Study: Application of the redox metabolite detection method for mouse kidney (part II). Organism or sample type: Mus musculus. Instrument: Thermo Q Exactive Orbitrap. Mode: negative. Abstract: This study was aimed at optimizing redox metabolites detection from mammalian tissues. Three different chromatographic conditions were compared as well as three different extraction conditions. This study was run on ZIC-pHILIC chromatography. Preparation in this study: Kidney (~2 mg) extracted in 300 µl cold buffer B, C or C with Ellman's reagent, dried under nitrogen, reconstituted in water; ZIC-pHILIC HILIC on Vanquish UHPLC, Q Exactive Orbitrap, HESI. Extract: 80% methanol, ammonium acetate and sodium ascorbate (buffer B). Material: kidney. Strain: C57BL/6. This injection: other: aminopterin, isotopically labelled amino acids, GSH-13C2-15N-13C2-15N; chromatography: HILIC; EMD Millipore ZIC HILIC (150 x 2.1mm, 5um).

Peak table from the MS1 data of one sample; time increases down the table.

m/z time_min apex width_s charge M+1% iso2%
146.038 9.55 1.8e5 13 - - -
293.042 9.55 1.3e5 12 - - -
416.084 9.55 1.3e5 12 - - -
344.033 9.55 1.3e5 12 - - -
273.992 9.55 1.2e5 12 - - -
297.037 9.55 1.2e5 16 - - -
345.088 9.55 1.1e5 19 - - -
410.051 9.55 9.8e4 10 - - -
185.082 9.55 8.4e4 22 - - -
325.991 9.55 7.5e4 9 - - -
673.093 9.55 7.2e4 9 1 36 -
239.003 9.55 7.1e4 25 - - -
122.033 9.55 7.1e4 9 - - -
220.147 9.55 6.3e4 6 - - -
76.521 9.55 6.2e4 13 - - -
361.043 9.55 5.7e4 15 - - -
137.941 9.55 5.3e4 6 - - -
179.035 9.55 5.0e4 6 - - -
181.014 9.55 4.8e4 15 - - -
272.089 9.57 2.3e5 13 - - -
96.977 9.57 2.7e5 18 - - -
261.109 9.57 1.7e5 19 1 18 -
519.076 9.57 1.5e5 9 1 12 -
223.028 9.57 7.4e4 4 - - -
288.066 9.57 6.8e4 14 - - -
404.008 9.57 5.4e4 3 - - -
187.061 9.57 4.9e4 25 - - -
348.060 9.57 4.7e4 4 - - -
497.094 9.59 3.0e5 9 1 15 -
475.113 9.60 1.7e5 9 1 24 -
250.019 9.60 1.4e5 15 - - -
327.997 9.60 9.5e4 11 - - -
440.051 9.60 7.9e4 9 - - -
513.058 9.60 7.2e4 7 - - -
96.985 9.60 7.1e4 28 - - -
418.070 9.60 6.8e4 4 - - -
135.541 9.60 6.7e4 15 - - -
269.249 9.60 6.4e4 4 - - -
223.994 9.60 6.2e4 7 - - -
330.131 9.60 5.8e4 13 - - -
462.033 9.60 5.0e4 7 - - -
225.099 9.62 3.8e5 13 1 7 -
320.011 9.62 2.6e5 19 - - -
338.066 9.62 9.8e4 8 - - -
266.940 9.62 9.4e4 5 - - -
108.042 9.62 8.1e4 15 - - -
491.077 9.62 7.8e4 7 - - -
194.082 9.62 7.1e4 16 - - -
475.098 9.62 6.6e4 4 - - -
415.146 9.62 6.5e4 7 - - -
274.880 9.62 5.7e4 13 - - -
187.098 9.62 5.2e4 7 - - -
521.132 9.65 2.4e5 10 - - -
280.020 9.65 2.1e5 9 - - -
146.053 9.65 1.7e5 18 - - -
184.002 9.65 1.4e5 18 - - -
186.026 9.65 1.2e5 16 - - -
130.051 9.65 1.2e5 18 - - -
565.097 9.65 9.0e4 9 - - -
264.109 9.65 8.9e4 10 - - -
237.871 9.65 8.3e4 24 - - -
335.075 9.65 7.5e4 12 - - -
258.038 9.65 6.9e4 9 - - -
199.000 9.65 6.9e4 28 - - -
200.174 9.65 6.5e4 7 - - -
397.989 9.65 6.5e4 12 - - -
282.252 9.65 6.1e4 7 - - -
145.998 9.65 5.9e4 10 - - -
221.182 9.65 5.9e4 6 - - -
250.153 9.65 5.7e4 6 - - -
137.024 9.65 5.6e4 60 - - -
528.080 9.65 5.6e4 7 - - -
110.025 9.65 5.5e4 18 - - -
226.018 9.65 5.1e4 12 - - -
500.081 9.65 4.9e4 6 - - -
307.967 9.65 4.8e4 6 - - -
359.045 9.66 1.8e5 12 - - -
208.020 9.67 3.9e5 18 - - -
202.003 9.67 2.5e5 15 - - -
78.959 9.67 2.3e5 10 - - -
543.114 9.67 1.6e5 8 - - -
353.028 9.67 1.6e5 9 - - -
239.060 9.67 1.1e5 6 - - -
111.009 9.67 9.7e4 90 - - -
113.061 9.67 7.5e4 9 - - -
449.056 9.67 7.2e4 4 - - -
285.082 9.67 6.8e4 10 - - -
353.038 9.67 6.5e4 12 - - -
321.095 9.67 6.0e4 6 - - -
334.992 9.67 5.6e4 6 - - -
279.536 9.67 5.6e4 4 - - -
99.926 9.67 4.7e4 7 - - -
337.051 9.69 7.8e4 13 - - -
241.144 9.69 7.5e4 12 - - -
147.043 9.69 3.0e5 15 - - -
405.066 9.69 2.7e5 10 - - -
331.046 9.69 2.5e5 10 1 3 -
408.079 9.69 2.3e5 16 1 18 -
201.004 9.69 2.0e5 16 - - -
246.971 9.69 1.9e5 9 1 26 -
227.961 9.69 1.5e5 10 - - -
165.960 9.69 1.5e5 4 - - -
265.148 9.69 1.3e5 18 - - -
243.977 9.69 1.2e5 7 - - -
155.108 9.69 9.6e4 67 - - -
241.996 9.69 9.0e4 6 - - -
210.911 9.69 8.7e4 10 - - -
620.124 9.69 8.2e4 8 - - -
223.028 9.69 8.1e4 7 - - -
177.040 9.69 7.4e4 16 - - -
371.066 9.69 6.6e4 7 - - -
506.099 9.69 6.4e4 9 - - -
247.093 9.69 6.1e4 10 - - -
399.059 9.69 5.8e4 9 - - -
247.969 9.69 5.6e4 7 - - -
275.041 9.69 5.5e4 43 - - -
627.125 9.69 5.3e4 9 - - -
552.120 9.69 4.8e4 10 - - -
231.023 9.69 4.8e4 4 - - -
488.162 9.69 4.7e4 12 - - -
104.035 9.72 3.1e5 18 - - -
361.102 9.72 1.7e5 8 - - -
100.934 9.72 1.7e5 24 - - -
184.971 9.72 1.3e5 12 - - -
214.037 9.72 1.2e5 7 - - -
331.055 9.72 1.1e5 9 - - -
188.963 9.72 8.7e4 10 - - -
574.103 9.72 7.4e4 8 - - -
115.921 9.72 7.0e4 12 - - -
313.058 9.72 6.4e4 4 - - -
251.003 9.72 5.7e4 9 - - -
515.091 9.72 5.1e4 4 - - -
451.087 9.74 3.1e5 9 1 12 -
429.105 9.74 2.8e5 9 1 10 -
78.959 9.74 2.1e5 4 - - -
423.030 9.74 2.0e5 11 1 25 -
388.014 9.74 1.6e5 7 - - -
560.082 9.74 1.5e5 13 - - -
169.031 9.74 1.3e5 18 - - -
156.030 9.74 1.3e5 13 - - -
224.023 9.74 1.1e5 13 - - -
182.964 9.74 1.1e5 132 - - -
181.976 9.74 8.6e4 7 - - -
522.171 9.74 7.3e4 10 - - -
202.981 9.74 7.2e4 6 - - -
270.006 9.74 7.1e4 12 - - -
173.046 9.74 7.0e4 22 - - -
103.040 9.74 6.7e4 39 - - -
538.104 9.74 6.5e4 6 - - -
364.052 9.74 6.3e4 11 - - -
566.151 9.74 5.6e4 6 - - -
199.098 9.74 5.4e4 12 - - -
666.144 9.74 4.9e4 4 - - -
269.248 9.74 4.9e4 26 - - -
389.097 9.74 4.8e4 4 - - -
313.974 9.76 2.9e5 9 1 14 -
329.112 9.76 1.1e5 10 1 7 -
318.023 9.77 7.3e4 16 - - -
276.023 9.77 7.2e4 12 - - -
112.040 9.77 7.1e4 24 - - -
117.056 9.77 6.8e4 7 - - -
468.129 9.77 5.6e4 12 - - -
215.046 9.77 5.4e4 9 - - -
153.092 9.77 5.3e4 10 - - -
267.072 9.77 5.3e4 9 - - -
419.047 9.77 5.0e4 6 - - -
399.049 9.77 4.9e4 6 - - -
339.076 9.77 4.8e4 7 - - -
248.518 9.77 4.7e4 7 - - -
116.046 9.79 1.9e5 16 - - -
260.089 9.79 1.4e5 12 - - -
351.094 9.79 1.1e5 8 1 5 -
323.047 9.79 8.4e4 12 - - -
169.087 9.79 8.0e4 58 - - -
143.035 9.79 7.9e4 9 - - -
185.118 9.79 6.7e4 6 - - -
431.030 9.79 5.8e4 3 - - -
187.061 9.79 5.5e4 10 - - -
369.068 9.82 3.4e5 12 - - -
132.025 9.82 1.8e5 7 - - -
194.013 9.82 1.1e5 10 - - -
234.025 9.82 1.0e5 12 - - -
318.060 9.82 9.0e4 4 - - -
224.083 9.82 8.6e4 22 - - -
218.067 9.82 7.7e4 16 - - -
202.036 9.82 6.9e4 7 - - -
345.029 9.82 6.8e4 4 - - -
347.086 9.82 6.0e4 6 - - -
391.050 9.82 5.9e4 12 - - -
155.071 9.82 5.8e4 61 - - -
154.027 9.82 5.6e4 6 - - -
225.150 9.82 5.0e4 4 - - -
213.143 9.82 4.7e4 6 - - -
397.115 9.84 2.2e5 9 - - -
161.046 9.84 3.2e5 18 - - -
278.528 9.84 1.8e5 13 - - -
300.049 9.84 1.6e5 21 - - -
315.096 9.84 1.2e5 9 - - -
580.047 9.84 9.0e4 14 - - -
340.042 9.84 6.5e4 10 - - -
283.105 9.84 6.2e4 9 - - -
88.040 9.87 3.9e5 18 - - -
205.960 9.87 2.8e5 16 - - -
386.063 9.87 2.3e5 10 - - -
122.985 9.87 2.1e5 13 - - -
152.012 9.87 1.5e5 13 - - -
133.027 9.87 1.3e5 13 - - -
278.052 9.87 1.1e5 17 - - -
408.045 9.87 1.1e5 10 - - -
217.083 9.87 8.3e4 15 - - -
343.092 9.87 8.0e4 12 - - -
167.035 9.87 7.6e4 12 - - -
305.996 9.87 7.6e4 17 - - -
309.032 9.87 7.0e4 8 - - -
250.093 9.87 6.9e4 18 - - -
226.049 9.87 5.3e4 3 - - -
223.134 9.87 4.9e4 17 - - -
560.070 9.89 6.9e4 8 - - -
231.955 9.89 4.2e5 13 - - -
78.959 9.89 3.2e5 4 - - -
143.976 9.89 1.8e5 13 - - -
160.062 9.89 1.8e5 16 - - -
337.078 9.89 1.2e5 10 1 16 -
187.988 9.89 1.1e5 14 - - -
125.965 9.89 9.5e4 13 - - -
121.041 9.89 9.5e4 30 - - -
236.004 9.89 6.3e4 3 - - -
220.147 9.89 4.8e4 7 - - -
87.009 9.92 3.7e5 34 - - -
134.047 9.92 3.3e5 24 - - -
290.099 9.92 2.6e5 13 1 14 -
174.088 9.92 2.1e5 16 - - -
194.005 9.92 1.7e5 14 - - -
354.073 9.92 1.6e5 10 1 15 -
207.956 9.92 1.2e5 15 - - -
131.083 9.92 1.2e5 14 - - -
183.062 9.92 9.8e4 12 - - -
257.125 9.92 9.7e4 11 - - -
160.025 9.92 9.7e4 13 - - -
397.130 9.92 8.7e4 9 - - -
230.015 9.92 6.2e4 14 - - -
269.089 9.92 6.2e4 11 - - -
232.956 9.92 6.1e4 9 - - -
169.986 9.92 6.0e4 9 - - -
244.033 9.92 5.5e4 10 - - -
95.962 9.92 5.3e4 7 - - -
246.063 9.92 4.9e4 12 - - -
313.004 9.94 5.0e4 7 - - -
343.020 9.94 3.7e5 8 1 17 -
326.026 9.94 3.0e5 9 - - -
219.015 9.94 2.4e5 22 - - -
71.014 9.94 2.0e5 24 - - -
363.034 9.94 1.3e5 6 - - -
271.932 9.94 1.1e5 8 - - -
353.060 9.94 9.8e4 18 - - -
107.934 9.94 8.2e4 55 - - -
99.926 9.94 7.9e4 18 - - -
274.980 9.94 6.4e4 9 - - -
212.963 9.94 5.9e4 10 - - -
163.025 9.94 5.6e4 10 - - -
159.066 9.94 5.2e4 36 - - -
227.980 9.94 4.8e4 7 - - -
118.952 9.94 4.8e4 7 - - -
272.954 9.94 4.8e4 4 - - -
248.984 9.97 2.7e5 13 - - -
326.961 9.97 1.5e5 8 1 3 -
158.994 9.97 1.2e5 14 - - -
348.909 9.97 9.7e4 6 - - -
348.008 9.97 9.4e4 9 - - -
149.097 9.97 8.4e4 97 - - -
447.991 9.97 8.4e4 11 - - -
248.946 9.97 6.3e4 8 - - -
157.051 9.97 6.1e4 29 - - -
260.934 9.97 5.9e4 8 - - -
259.976 9.97 5.6e4 10 - - -
145.123 9.97 5.5e4 36 - - -
336.070 9.97 5.3e4 7 - - -
401.026 9.97 4.8e4 8 - - -
431.031 9.97 4.8e4 7 - - -
146.025 9.97 4.7e4 7 - - -
365.002 9.99 1.5e5 8 1 4 -
273.883 9.99 2.5e5 13 - - -
318.096 9.99 2.1e5 5 - - -
166.054 9.99 1.8e5 407 - - -
286.060 9.99 1.5e5 3 - - -
350.861 9.99 1.2e5 19 1 31 -
216.854 9.99 7.8e4 9 - - -
334.126 9.99 7.1e4 11 - - -
91.040 9.99 6.3e4 38 - - -
274.041 9.99 6.1e4 13 - - -
340.125 9.99 5.9e4 3 - - -
254.963 9.99 5.9e4 7 - - -
290.945 9.99 5.8e4 10 - - -
316.981 9.99 5.8e4 3 - - -
141.092 9.99 5.6e4 66 - - -
239.004 9.99 5.4e4 4 - - -
111.045 9.99 5.3e4 25 - - -
598.037 9.99 5.1e4 7 - - -
187.061 9.99 4.8e4 21 - - -
232.968 9.99 4.7e4 5 - - -
114.934 10.03 2.8e5 17 - - -
192.911 10.03 2.7e5 30 - - -
196.903 10.03 2.5e5 17 - - -
466.003 10.03 2.3e5 12 - - -
316.890 10.03 2.0e5 17 1 25 -
211.001 10.03 1.4e5 18 - - -
143.916 10.03 1.4e5 23 - - -
246.955 10.03 1.3e5 7 - - -
274.880 10.03 9.9e4 15 - - -
232.981 10.03 9.1e4 9 - - -
214.970 10.03 8.9e4 16 - - -
142.999 10.03 8.6e4 27 - - -
469.986 10.03 8.2e4 12 - - -
226.964 10.03 7.4e4 8 - - -
231.015 10.03 7.0e4 11 - - -
290.968 10.03 6.9e4 12 - - -
103.040 10.03 6.8e4 26 - - -
495.042 10.03 6.0e4 10 - - -
161.009 10.03 5.8e4 14 - - -
270.889 10.03 5.5e4 10 - - -
463.969 10.03 5.2e4 8 - - -
495.102 10.03 5.0e4 6 - - -
100.004 10.03 5.0e4 17 - - -
315.894 10.03 4.9e4 15 - - -
448.005 10.05 2.3e5 14 - - -
118.927 10.06 1.6e5 17 - - -
99.009 10.06 1.4e5 23 - - -
237.871 10.06 1.1e5 32 - - -
251.004 10.06 1.1e5 12 - - -
176.057 10.06 9.9e4 15 - - -
162.041 10.06 9.5e4 22 - - -
242.873 10.06 8.1e4 25 - - -
239.871 10.06 8.0e4 15 - - -
236.870 10.06 6.2e4 34 - - -
422.954 10.06 5.5e4 8 - - -
273.891 10.06 4.9e4 20 - - -
268.030 10.06 4.7e4 14 - - -
240.871 10.08 1.5e5 34 - - -
337.056 10.08 6.8e4 11 - - -
247.049 10.10 1.1e5 13 - - -
401.006 10.10 7.3e4 10 - - -
227.997 10.12 3.9e5 18 1 8 -
280.023 10.12 5.6e4 15 - - -
628.059 10.14 2.2e5 13 1 20 -
185.057 10.14 1.5e5 15 - - -
345.011 10.14 1.5e5 14 - - -
296.087 10.14 1.4e5 11 - - -
238.870 10.14 1.3e5 29 - - -
268.086 10.14 1.2e5 11 - - -
136.991 10.14 1.0e5 13 - - -
650.041 10.14 9.7e4 13 1 14 -
210.029 10.14 7.6e4 13 - - -
230.022 10.14 6.9e4 9 - - -
136.033 10.14 6.9e4 15 - - -
143.035 10.14 6.4e4 31 - - -
111.020 10.14 5.3e4 33 - - -
390.982 10.14 4.8e4 12 - - -
571.084 10.14 4.8e4 11 - - -
346.008 10.14 4.7e4 13 - - -
366.993 10.16 6.8e4 12 - - -
428.027 10.17 2.5e5 16 1 19 -
150.020 10.17 2.4e5 20 - - -
338.022 10.17 1.1e5 14 - - -
234.872 10.17 1.0e5 32 - - -
148.531 10.17 8.2e4 11 - - -
246.968 10.17 7.3e4 13 - - -
225.049 10.17 6.1e4 14 - - -
123.009 10.17 5.8e4 15 - - -
509.082 10.19 7.8e4 12 1 9 -
168.991 10.21 3.8e5 15 - - -
231.051 10.21 9.9e4 15 - - -
318.020 10.21 6.1e4 16 - - -
190.973 10.21 5.7e4 17 - - -
613.143 10.23 6.2e4 13 1 27 -
154.947 10.25 3.7e5 13 - - -
317.111 10.25 3.6e5 12 1 14 -
145.014 10.25 2.2e5 17 - - -
271.105 10.25 9.9e4 15 - - -
258.038 10.25 8.6e4 11 - - -
243.028 10.25 8.3e4 13 - - -
339.093 10.25 4.8e4 12 - - -
351.098 10.26 7.7e4 12 - - -
122.968 10.28 3.8e5 36 - - -
174.955 10.28 1.7e5 22 - - -
235.954 10.28 9.7e4 24 - - -
280.104 10.28 8.5e4 13 - - -
246.930 10.28 8.3e4 18 - - -
186.038 10.28 8.0e4 23 - - -
275.032 10.28 7.0e4 13 - - -
184.968 10.28 6.8e4 26 - - -
294.904 10.28 5.9e4 16 - - -
171.041 10.28 5.7e4 15 - - -
116.080 10.28 5.1e4 53 - - -
94.984 10.28 4.9e4 22 - - -
156.943 10.32 3.1e5 34 - - -
188.939 10.32 2.9e5 28 - - -
173.958 10.32 2.6e5 22 - - -
167.997 10.32 1.2e5 20 - - -
140.966 10.32 1.1e5 28 - - -
204.913 10.32 1.0e5 26 - - -
